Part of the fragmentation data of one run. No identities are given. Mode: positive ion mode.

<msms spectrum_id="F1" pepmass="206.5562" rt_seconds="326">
<x>204.057 202.021 197.148 197.012 195.050 179.003 161.994 160.989 160.964 134.078 124.117 120.057 106.036 105.073 105.035 105.015 104.979 100.987</x>
<RelativeIntensity>25 16 17 34 24 16 7 16 25 28 4 14 16 17 100 34 13 12</RelativeIntensity>
</msms>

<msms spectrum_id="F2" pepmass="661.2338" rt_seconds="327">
<x>661.236 653.982 632.492 554.233 553.240 433.015 401.155 383.144 367.131 365.132 353.137 351.232 347.236 347.120 337.097 319.224 276.151 275.151 258.147 257.143 253.069 240.135 239.131 239.069 183.175 160.984 157.091 101.065</x>
<RelativeIntensity>100 5 5 5 6 4 7 12 5 14 18 5 4 15 7 4 4 13 8 22 5 5 20 5 5 7 5 6</RelativeIntensity>
</msms>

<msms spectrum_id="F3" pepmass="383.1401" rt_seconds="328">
<x>383.141 381.316 381.131 376.703 371.664 367.255 367.133 367.094 366.133 365.130 347.124 337.197 325.235 323.225 309.077 307.149 293.168 284.692 276.160 275.196 275.151 257.143 243.160 240.136 239.134 217.052 195.029 85.025</x>
<RelativeIntensity>100 12 36 12 12 14 17 12 32 77 16 12 24 12 24 11 20 13 14 11 77 35 14 15 33 14 14 17</RelativeIntensity>
</msms>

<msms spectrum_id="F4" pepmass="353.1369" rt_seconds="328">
<x>353.137 351.226 337.102 297.051 263.244 242.127 235.077 227.187 215.137 183.176 177.116 125.091 101.058 95.050</x>
<RelativeIntensity>100 21 19 12 17 4 21 14 10 35 21 18 17 23</RelativeIntensity>
</msms>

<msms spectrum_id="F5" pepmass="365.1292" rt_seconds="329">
<x>365.131 363.217 363.182 362.951 349.168 347.134 308.199 306.125 295.149 293.160 293.134 276.158 275.155 273.135 269.157 259.172 258.140 257.140 257.131 239.140 238.924 229.064 217.031 200.975 171.122 165.091 164.947 147.114</x>
<RelativeIntensity>100 7 9 8 9 8 7 8 7 7 7 8 29 10 7 8 11 10 11 18 10 7 9 10 7 8 13 11</RelativeIntensity>
</msms>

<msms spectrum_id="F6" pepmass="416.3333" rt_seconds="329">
<x>416.334 414.175 410.157 399.074 397.261 397.138 395.199 391.215 387.270 382.776 368.064 344.029 342.808 340.261 339.274 339.233 320.033 299.100 297.126 294.824 283.198 277.003 266.215 245.158 244.102 237.221 227.127 95.085</x>
<RelativeIntensity>100 17 18 26 20 15 30 21 18 20 21 18 18 15 24 18 15 19 28 20 23 21 19 16 18 21 15 20</RelativeIntensity>
</msms>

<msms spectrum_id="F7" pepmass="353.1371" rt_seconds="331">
<x>353.138 351.205 335.225 333.237 311.202 294.205 290.894 289.050 274.123 261.219 242.288 235.095 224.180 131.088 95.085</x>
<RelativeIntensity>100 17 15 8 8 26 14 10 18 15 14 18 22 18 17</RelativeIntensity>
</msms>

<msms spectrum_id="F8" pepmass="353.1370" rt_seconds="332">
<x>353.137 351.203 335.247 335.161 334.198 331.060 308.905 308.136 295.252 269.206 263.118 261.219 241.059 196.034 181.092</x>
<RelativeIntensity>100 21 12 31 10 16 11 25 9 14 13 14 12 19 18</RelativeIntensity>
</msms>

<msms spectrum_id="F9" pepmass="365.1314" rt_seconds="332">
<x>365.131 363.240 349.146 347.128 347.102 337.409 331.194 293.154 285.761 277.185 275.154 274.859 261.109 258.144 257.138 254.875 243.154 240.238 240.139 239.128 225.040 221.084 218.984 216.067 200.975 166.029 151.092 146.947</x>
<RelativeIntensity>100 33 24 18 15 22 21 27 16 19 46 27 25 15 19 22 20 18 27 31 22 19 18 24 20 23 15 23</RelativeIntensity>
</msms>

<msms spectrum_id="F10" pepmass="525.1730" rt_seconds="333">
<x>525.173 523.393 523.265 522.778 513.742 510.781 499.320 495.757 477.561 461.312 448.215 447.145 444.320 424.477 423.907 404.258 403.147 401.252 322.146 301.181 293.100 285.085 269.141 263.186 236.965 157.124 155.111 116.074</x>
<RelativeIntensity>100 16 13 17 14 13 17 15 15 11 11 10 14 16 17 12 12 13 14 12 15 16 17 15 11 14 14 15</RelativeIntensity>
</msms>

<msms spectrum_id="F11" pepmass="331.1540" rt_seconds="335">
<x>331.155 329.225 329.165 319.129 315.121 313.666 313.197 312.067 294.308 279.215 277.165 261.035 253.294 244.158 235.951 204.090 170.092 166.985 166.910 157.101 150.987 150.068 149.992 149.061 148.988 147.128 99.040 83.083</x>
<RelativeIntensity>51 18 30 17 15 15 18 19 17 15 16 15 16 17 28 21 16 18 18 36 18 18 15 46 100 18 25 18</RelativeIntensity>
</msms>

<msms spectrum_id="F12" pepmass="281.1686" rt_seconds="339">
<x>281.173 272.132 271.128 265.190 265.096 263.238 260.148 259.121 251.138 249.093 248.089 247.152 240.182 232.134 231.128 229.082 209.079 209.039 205.110 203.114 191.057 187.066 174.094 167.003 139.145 123.119 119.084 100.081</x>
<RelativeIntensity>100 7 9 10 6 6 8 7 9 6 8 8 9 9 9 10 9 9 10 46 8 7 13 9 7 7 7 6</RelativeIntensity>
</msms>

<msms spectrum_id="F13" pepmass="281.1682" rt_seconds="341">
<x>281.170 279.191 279.161 272.119 267.116 265.254 260.155 249.108 235.086 232.929 232.137 232.088 231.079 225.091 223.123 215.889 209.067 205.110 204.107 203.112 191.056 184.074 181.106 173.045 165.091 151.024 133.065 125.131</x>
<RelativeIntensity>100 12 6 7 17 14 14 11 7 20 13 10 10 12 12 12 9 15 17 57 8 11 12 9 12 11 13 11</RelativeIntensity>
</msms>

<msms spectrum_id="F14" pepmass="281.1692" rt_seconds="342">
<x>281.169 279.328 265.186 262.124 260.151 250.100 248.167 245.105 237.989 232.152 232.094 231.091 231.061 219.211 215.085 215.053 203.149 203.110 191.057 187.061 168.054 167.108 166.928 165.045 163.080 131.083 127.108 116.044</x>
<RelativeIntensity>100 9 22 10 28 15 7 14 6 21 23 16 17 14 14 15 19 60 28 19 14 18 28 26 22 16 20 25</RelativeIntensity>
</msms>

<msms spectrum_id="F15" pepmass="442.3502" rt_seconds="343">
<x>442.351 440.331 423.326 423.246 423.181 419.502 397.162 365.125 363.092 362.693 356.684 348.172 347.084 332.700 313.116 293.216 281.225 280.230 278.247 277.215 273.949 267.057 189.038 163.157 145.051 133.086 86.033 85.031</x>
<RelativeIntensity>100 23 13 15 22 23 16 22 15 14 16 21 14 13 22 15 13 15 13 13 13 18 23 20 13 20 22 23</RelativeIntensity>
</msms>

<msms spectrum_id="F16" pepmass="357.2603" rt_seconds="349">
<x>357.262 344.355 343.099 342.281 339.252 314.167 297.205 290.908 288.924 280.861 272.934 270.171 264.136 263.891 258.080 246.073 245.230 243.132 231.097 229.037 228.053 221.031 216.029 193.120 191.012 161.062 157.086 147.116</x>
<RelativeIntensity>100 15 13 18 23 17 14 22 12 20 15 23 13 26 15 20 12 23 27 19 20 15 15 23 13 32 24 19</RelativeIntensity>
</msms>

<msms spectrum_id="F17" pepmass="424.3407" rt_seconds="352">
<x>424.343 407.169 405.708 405.447 405.160 402.353 387.147 386.663 370.145 363.249 351.087 329.894 319.114 309.220 284.141 276.999 257.792 245.177 242.282 221.938 219.214 177.044 169.068 144.100 139.070 123.107 85.102 85.029</x>
<RelativeIntensity>100 10 8 8 22 10 13 9 7 9 8 8 9 7 7 16 9 8 7 11 11 11 10 9 8 11 9 19</RelativeIntensity>
</msms>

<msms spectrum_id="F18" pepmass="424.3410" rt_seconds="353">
<x>424.342 414.832 412.192 406.165 405.161 399.212 393.040 387.151 385.098 369.148 366.145 359.201 349.138 347.202 298.208 289.931 277.005 267.174 240.988 238.952 234.174 207.174 183.086 121.103 111.118 109.101 86.029 85.030</x>
<RelativeIntensity>100 8 6 6 14 6 6 8 6 10 6 7 6 6 6 6 10 6 7 6 6 6 7 6 13 8 10 10</RelativeIntensity>
</msms>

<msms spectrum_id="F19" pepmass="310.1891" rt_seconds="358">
<x>310.190 307.141 303.878 293.128 290.137 289.164 289.119 287.121 267.122 262.843 249.103 244.968 232.134 231.092 219.839 209.070 203.111 194.106 191.055 185.031 183.094 174.089 173.045 165.160 154.073 151.031 117.093 99.079</x>
<RelativeIntensity>100 7 8 10 8 13 8 11 13 8 23 10 9 14 8 16 41 21 7 8 12 41 9 8 11 10 11 9</RelativeIntensity>
</msms>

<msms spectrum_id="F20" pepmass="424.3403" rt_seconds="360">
<x>424.344 422.271 417.688 409.141 408.492 406.161 357.851 345.260 343.151 324.318 323.317 323.043 322.308 319.374 301.211 301.132 278.024 276.194 250.034 229.157 225.147 224.932 214.983 201.082 151.148 125.099 97.109 85.029</x>
<RelativeIntensity>85 16 13 15 16 15 16 15 19 12 17 16 100 15 16 12 12 12 17 12 19 14 13 15 12 20 20 15</RelativeIntensity>
</msms>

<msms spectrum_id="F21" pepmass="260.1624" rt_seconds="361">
<x>260.166 257.943 252.917 251.166 251.099 249.103 248.968 247.123 236.913 231.143 231.087 213.080 203.113 191.047 185.813 174.092 174.050 171.028 157.111 139.112 133.051 85.104</x>
<RelativeIntensity>100 12 20 19 18 44 10 20 27 26 27 36 27 15 9 27 19 13 18 10 32 31</RelativeIntensity>
</msms>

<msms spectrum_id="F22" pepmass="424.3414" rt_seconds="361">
<x>424.341 422.251 407.234 405.195 405.158 387.146 386.882 372.187 366.138 360.017 357.166 351.121 333.292 322.313 311.006 299.069 287.110 280.911 278.161 271.138 265.044 257.147 224.255 169.156 168.954 165.132 157.104 116.977</x>
<RelativeIntensity>100 22 18 23 48 28 24 26 18 18 18 25 28 37 17 20 19 28 19 18 28 18 20 30 30 32 27 27</RelativeIntensity>
</msms>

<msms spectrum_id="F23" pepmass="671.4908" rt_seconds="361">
<x>649.358 604.429 573.429 546.444 481.271 480.285 476.195 456.227 452.810 450.406 449.688 359.907 349.258 341.868 337.208 323.246 247.186 240.157 207.160 189.148 189.115 176.116 157.032 132.109 131.105 127.088 117.092 101.092</x>
<RelativeIntensity>17 27 28 17 17 22 22 17 17 19 21 18 20 17 18 21 38 17 28 54 19 20 18 28 100 17 20 22</RelativeIntensity>
</msms>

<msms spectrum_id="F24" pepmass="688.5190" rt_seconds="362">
<x>688.523 672.508 671.503 641.364 637.401 620.139 607.115 597.025 566.787 542.972 529.309 528.764 503.145 460.269 457.223 425.338 420.208 405.211 376.985 365.133 359.250 355.305 284.128 251.188 234.070 189.148 131.108 131.090</x>
<RelativeIntensity>100 13 14 18 16 16 14 12 20 12 17 17 12 16 12 16 16 12 12 17 13 17 12 17 13 25 19 13</RelativeIntensity>
</msms>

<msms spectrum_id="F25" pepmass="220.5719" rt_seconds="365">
<x>219.031 218.069 215.023 213.988 209.066 197.013 187.126 178.997 163.077 160.990 128.958 106.045 105.940 105.057 105.033 104.983 77.034</x>
<RelativeIntensity>9 11 47 13 41 20 8 18 15 22 8 13 13 11 100 14 13</RelativeIntensity>
</msms>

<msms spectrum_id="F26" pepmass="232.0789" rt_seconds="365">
<x>229.040 222.778 221.022 219.019 218.071 217.836 215.021 214.992 211.027 210.068 209.062 201.012 200.053 197.016 179.001 167.026 163.073 160.990 111.000 106.034 105.067 105.051 105.033</x>
<RelativeIntensity>27 9 10 28 53 10 89 20 16 25 42 20 19 65 24 20 23 31 5 15 25 31 100</RelativeIntensity>
</msms>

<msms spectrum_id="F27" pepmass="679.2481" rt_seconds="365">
<x>675.414 660.550 637.391 599.860 578.936 575.095 523.137 511.245 495.265 486.269 470.347 457.828 455.284 394.725 379.026 371.150 366.135 366.070 365.135 357.237 357.207 341.081 338.109 337.105 321.042 273.198 244.099 207.048</x>
<RelativeIntensity>10 10 8 8 11 8 10 11 11 10 8 12 8 11 8 12 30 11 100 10 8 11 9 41 13 10 11 8</RelativeIntensity>
</msms>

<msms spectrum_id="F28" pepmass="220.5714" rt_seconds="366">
<x>218.080 216.018 215.068 215.021 211.021 209.060 197.010 191.012 180.993 179.104 163.098 163.078 161.991 161.095 160.991 112.990 105.065 105.033</x>
<RelativeIntensity>21 15 9 49 9 14 28 11 10 6 6 14 9 9 16 13 11 100</RelativeIntensity>
</msms>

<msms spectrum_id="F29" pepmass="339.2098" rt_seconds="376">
<x>339.213 337.105 329.166 318.172 316.143 316.076 313.130 311.069 307.148 289.137 279.151 269.095 267.103 263.208 249.098 245.111 232.055 231.092 229.004 227.085 223.132 219.117 205.073 203.115 191.059 174.989 174.088 173.044</x>
<RelativeIntensity>100 28 13 13 14 10 14 15 15 12 10 10 11 11 24 14 11 21 13 10 12 10 13 24 12 11 13 16</RelativeIntensity>
</msms>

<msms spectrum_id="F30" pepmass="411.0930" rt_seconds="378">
<x>411.095 408.485 403.737 395.164 393.164 393.124 392.023 391.841 388.066 375.216 353.142 344.891 331.118 326.157 303.181 301.063 292.047 285.909 285.166 267.152 257.144 229.082 198.998</x>
<RelativeIntensity>100 5 13 7 21 6 9 10 10 11 13 10 9 13 7 12 7 11 10 9 7 8 7</RelativeIntensity>
</msms>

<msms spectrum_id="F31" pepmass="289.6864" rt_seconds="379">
<x>289.688 273.243 272.227 271.126 267.106 254.239 250.100 249.103 247.082 242.152 232.133 232.082 231.088 231.056 225.109 221.087 207.088 204.258 203.112 203.078 191.057 187.063 174.089 173.043 171.031 147.070 101.948 90.988</x>
<RelativeIntensity>78 17 16 18 16 19 22 21 19 19 30 22 29 23 21 16 15 15 100 25 32 18 63 18 16 25 27 31</RelativeIntensity>
</msms>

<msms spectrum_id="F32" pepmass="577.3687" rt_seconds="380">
<x>577.373 575.370 574.450 574.364 570.305 559.032 556.037 503.274 479.272 461.495 409.237 401.168 365.227 341.088 338.104 337.102 330.114 325.255 299.179 295.244 292.057 291.227 276.151 273.145 265.186 265.040 160.971 113.079</x>
<RelativeIntensity>100 21 17 12 14 13 18 14 13 13 11 12 12 12 14 12 11 13 21 11 11 22 13 13 15 15 14 13</RelativeIntensity>
</msms>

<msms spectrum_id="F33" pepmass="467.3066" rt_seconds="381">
<x>467.313 465.306 463.247 456.810 451.366 450.824 440.980 420.281 419.816 388.231 365.798 331.215 330.821 329.189 291.217 249.103 234.168 232.124 232.055 209.935 175.115 173.157 148.077 118.093 117.090 115.108 99.989 95.046</x>
<RelativeIntensity>100 25 12 18 15 13 12 14 20 15 17 17 14 13 14 16 16 29 11 12 14 14 13 17 16 11 14 16</RelativeIntensity>
</msms>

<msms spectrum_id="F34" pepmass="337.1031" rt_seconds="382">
<x>337.107 335.214 329.099 317.143 279.238 276.844 246.929 231.115 211.195 211.146 156.889 153.192 137.132 133.095 115.110 98.107 95.085</x>
<RelativeIntensity>100 9 6 11 7 8 12 13 10 8 7 7 7 11 9 13 11</RelativeIntensity>
</msms>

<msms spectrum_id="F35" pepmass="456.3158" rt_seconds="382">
<x>450.850 448.308 389.272 359.892 354.045 331.211 307.263 291.212 281.248 255.155 251.183 244.168 240.238 234.183 233.179 231.137 191.105 186.116 175.133 157.102 157.069 133.088 123.118 117.090 99.081 99.062 95.085 81.032</x>
<RelativeIntensity>16 18 15 13 13 20 18 20 13 21 14 15 14 15 27 14 19 15 40 14 16 16 13 100 14 13 13 24</RelativeIntensity>
</msms>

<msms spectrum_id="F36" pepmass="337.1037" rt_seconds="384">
<x>337.102 335.189 335.152 313.215 301.146 297.216 279.168 278.297 256.282 237.158 215.073 203.115 94.066</x>
<RelativeIntensity>100 9 22 15 21 14 9 8 5 19 18 21 24</RelativeIntensity>
</msms>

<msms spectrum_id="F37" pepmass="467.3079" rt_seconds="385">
<x>467.308 465.324 465.281 464.147 451.996 448.299 447.203 428.004 413.802 385.297 371.230 367.361 332.209 306.993 298.876 291.214 281.161 271.026 267.171 263.053 207.874 205.872 199.155 175.131 175.110 137.139 117.086 81.091</x>
<RelativeIntensity>100 14 12 24 16 14 24 26 11 19 17 26 20 28 24 18 28 11 14 15 21 22 18 21 17 17 20 18</RelativeIntensity>
</msms>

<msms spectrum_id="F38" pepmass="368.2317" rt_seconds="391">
<x>368.233 352.298 348.199 347.172 346.157 339.678 329.171 319.200 314.139 307.186 307.139 297.346 273.261 268.126 249.105 232.132 229.077 216.167 215.202 206.135 203.113 192.059 191.063 177.119 173.048 172.051 157.124 149.016</x>
<RelativeIntensity>100 11 9 17 10 12 9 8 12 9 7 9 11 7 22 22 12 8 8 10 20 10 7 7 10 8 9 10</RelativeIntensity>
</msms>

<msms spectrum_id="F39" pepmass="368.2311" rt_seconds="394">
<x>368.233 347.179 331.190 326.183 326.140 314.807 309.126 307.137 276.847 272.093 271.115 261.151 255.091 249.109 247.089 245.071 232.140 231.097 213.025 209.076 203.110 191.061 177.116 176.079 173.050 157.121 157.082 156.033</x>
<RelativeIntensity>100 18 10 10 8 10 13 9 9 10 9 13 13 10 11 12 9 8 11 16 51 10 8 16 12 10 13 7</RelativeIntensity>
</msms>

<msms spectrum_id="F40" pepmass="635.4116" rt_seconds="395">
<x>635.410 633.363 633.024 632.403 624.500 622.869 620.277 619.137 615.456 614.399 603.445 600.348 592.789 583.868 571.847 544.783 539.289 493.993 390.239 385.998 385.262 335.214 295.998 288.130 271.118 200.045 115.076 109.083</x>
<RelativeIntensity>100 6 9 5 6 5 8 8 6 12 8 9 8 8 6 8 8 8 5 8 6 6 5 7 9 5 6 8</RelativeIntensity>
</msms>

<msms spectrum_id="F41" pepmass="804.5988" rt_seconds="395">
<x>804.601 791.814 769.049 767.040 701.729 700.780 693.461 672.508 660.785 658.182 625.357 591.558 557.264 529.703 522.322 500.757 493.308 479.007 465.320 449.253 410.278 363.801 361.197 355.155 333.201 207.161 202.134 118.095</x>
<RelativeIntensity>100 24 20 23 27 21 23 19 20 20 26 22 21 27 27 20 37 32 23 31 25 24 26 20 23 36 21 31</RelativeIntensity>
</msms>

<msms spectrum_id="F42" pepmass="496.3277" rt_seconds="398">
<x>496.329 494.320 493.382 488.277 485.834 462.218 398.854 389.236 327.197 309.220 303.278 271.164 257.255 244.167 232.127 216.149 177.108 175.189 159.120 149.096 133.087 109.095 107.071 101.063 97.101 95.085 89.064 85.097</x>
<RelativeIntensity>100 22 22 19 20 28 19 20 28 21 20 18 18 18 24 22 27 18 18 18 24 18 29 24 20 24 22 17</RelativeIntensity>
</msms>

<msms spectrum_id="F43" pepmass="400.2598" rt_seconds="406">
<x>400.264 398.759 398.249 398.183 397.754 389.759 387.207 371.238 347.180 319.708 311.195 301.889 269.138 243.160 234.131 217.064 217.031 215.187 209.076 205.107 203.111 192.064 167.062 129.017</x>
<RelativeIntensity>100 8 12 13 25 6 7 6 7 8 7 7 6 6 6 8 7 6 6 10 9 7 6 7</RelativeIntensity>
</msms>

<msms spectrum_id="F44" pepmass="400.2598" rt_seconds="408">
<x>400.263 398.285 398.251 398.130 397.755 397.252 397.030 390.262 382.838 380.893 371.236 359.873 347.192 313.193 309.150 307.139 267.259 262.159 247.289 217.190 214.084 205.104 203.115 175.134 157.119 99.079</x>
<RelativeIntensity>100 15 18 9 14 9 8 7 10 7 8 8 9 15 12 20 7 8 10 13 11 14 7 14 10 10</RelativeIntensity>
</msms>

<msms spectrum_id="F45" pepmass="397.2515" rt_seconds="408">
<x>397.254 379.332 367.285 347.179 313.197 308.153 307.143 290.171 289.212 289.104 273.164 262.024 261.151 249.099 229.169 228.082 216.173 203.111 191.057 187.101 174.092 157.118 135.106 117.093 99.079 99.064 81.028</x>
<RelativeIntensity>100 8 8 21 16 10 16 10 7 8 8 7 11 8 8 10 7 23 17 13 10 15 10 9 12 10 11</RelativeIntensity>
</msms>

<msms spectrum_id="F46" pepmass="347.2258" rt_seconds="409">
<x>347.227 308.142 307.145 307.106 289.136 271.126 268.968 267.113 263.115 249.102 245.074 232.137 231.086 229.072 209.065 206.021 203.111 202.103 194.107 193.115 191.062 183.094 181.007 174.090 173.050 155.037 125.053 116.112</x>
<RelativeIntensity>100 5 17 5 13 5 5 5 5 10 6 9 16 9 5 5 43 5 6 5 9 7 5 12 8 5 5 5</RelativeIntensity>
</msms>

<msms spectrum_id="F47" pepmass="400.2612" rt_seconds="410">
<x>400.263 398.268 397.758 396.670 393.867 386.186 384.188 382.305 371.193 369.223 362.932 358.771 352.780 347.165 309.259 297.109 293.090 187.955</x>
<RelativeIntensity>100 53 35 11 11 24 28 32 19 22 17 20 20 12 32 28 22 6</RelativeIntensity>
</msms>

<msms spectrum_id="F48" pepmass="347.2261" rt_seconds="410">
<x>347.226 319.174 318.208 308.143 307.141 289.693 289.128 271.136 261.154 253.098 249.102 247.085 246.079 245.102 232.134 231.160 231.090 229.071 217.075 204.117 203.111 191.056 174.089 173.047 145.070 133.019 115.057 99.967</x>
<RelativeIntensity>100 2 3 2 7 2 6 5 4 3 7 4 3 2 7 3 10 2 2 2 21 12 7 4 2 3 3 2</RelativeIntensity>
</msms>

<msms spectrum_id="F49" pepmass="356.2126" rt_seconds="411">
<x>356.213 354.678 304.087 290.759 253.839 249.066 247.046 245.220 231.112 222.065 211.027 210.969 208.029 207.032 206.999 201.029 193.009 192.020 191.056 191.018 190.981 189.017 163.002 132.957</x>
<RelativeIntensity>100 35 32 28 30 34 59 32 39 35 38 30 32 48 30 46 46 42 39 79 32 31 45 39</RelativeIntensity>
</msms>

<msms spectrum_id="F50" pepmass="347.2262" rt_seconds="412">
<x>347.227 345.150 318.193 307.143 305.124 289.129 288.119 287.117 267.111 263.150 261.158 249.097 247.204 232.131 232.103 231.151 231.088 229.067 223.081 217.081 209.068 203.112 192.061 191.058 177.147 174.090 173.048 129.012</x>
<RelativeIntensity>100 4 3 10 3 11 3 3 4 3 3 9 3 14 3 3 12 3 5 3 6 22 3 9 3 6 5 3</RelativeIntensity>
</msms>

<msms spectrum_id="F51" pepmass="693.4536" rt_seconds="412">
<x>693.454 690.290 687.740 687.311 677.474 676.749 669.546 642.791 641.736 587.747 539.311 537.269 495.246 493.280 477.273 462.214 459.043 406.868 366.724 365.143 356.206 335.243 321.930 307.112 289.093 187.148 171.098 167.110</x>
<RelativeIntensity>100 5 4 3 5 3 4 5 4 6 3 6 4 5 4 6 3 4 5 5 4 4 6 4 3 4 4 4</RelativeIntensity>
</msms>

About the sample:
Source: Homo sapiens
Mass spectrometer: maXis
Study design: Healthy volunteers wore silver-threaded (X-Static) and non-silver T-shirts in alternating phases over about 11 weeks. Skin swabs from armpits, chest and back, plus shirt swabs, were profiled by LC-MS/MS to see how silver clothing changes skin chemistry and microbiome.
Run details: material: skin swab, armpit; time: Week 5; method: reverse phase C18, positive ESI, Maxis Impact II; clinical group: healthy
Data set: Lululemon clothes study
Tags: clothes, beauty
MassIVE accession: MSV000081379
